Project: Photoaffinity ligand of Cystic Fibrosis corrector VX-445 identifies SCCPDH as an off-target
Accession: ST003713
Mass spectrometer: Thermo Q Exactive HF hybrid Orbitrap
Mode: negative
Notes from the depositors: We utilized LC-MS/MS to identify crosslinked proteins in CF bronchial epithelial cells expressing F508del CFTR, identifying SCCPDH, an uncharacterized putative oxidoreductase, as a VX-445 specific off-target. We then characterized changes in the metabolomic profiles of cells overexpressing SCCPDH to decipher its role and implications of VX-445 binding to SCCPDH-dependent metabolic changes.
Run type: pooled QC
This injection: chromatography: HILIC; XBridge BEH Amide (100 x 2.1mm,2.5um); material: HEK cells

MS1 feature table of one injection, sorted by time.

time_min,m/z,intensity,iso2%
17.22,106.041,8.5e4,-
17.22,104.025,5.1e4,-
17.23,89.024,2.1e5,-
17.23,132.867,1.2e5,-
17.26,78.959,9.5e4,-
17.27,106.041,1.0e5,-
17.27,116.928,7.2e4,-
17.27,109.040,4.9e4,-
17.28,91.030,3.5e4,-
17.28,134.047,7.5e4,-
17.28,104.025,5.1e4,-
17.30,91.030,3.3e4,-
17.30,112.985,2.3e5,-
17.31,78.959,1.0e5,-
17.31,134.047,7.4e4,-
17.31,107.025,6.6e4,-
17.31,121.040,4.2e4,-
17.32,112.985,2.4e5,-
17.32,89.024,2.2e5,-
17.32,109.040,4.9e4,-
17.32,95.025,4.3e4,-
17.32,91.030,3.4e4,-
17.33,132.867,1.1e5,-
17.34,78.959,8.7e4,-
17.36,112.985,2.4e5,-
17.36,106.041,8.5e4,-
17.37,90.010,6.7e4,-
17.37,207.931,3.2e4,-
17.37,91.030,3.6e4,-
17.39,116.928,6.6e4,-
17.40,104.025,4.9e4,-
17.41,112.985,2.4e5,-
17.41,132.867,1.1e5,-
17.41,107.025,6.7e4,-
17.41,91.030,3.9e4,-
17.43,132.867,1.1e5,-
17.44,134.047,7.1e4,-
17.46,132.867,1.0e5,-
17.47,91.030,3.3e4,-
17.48,132.867,1.1e5,-
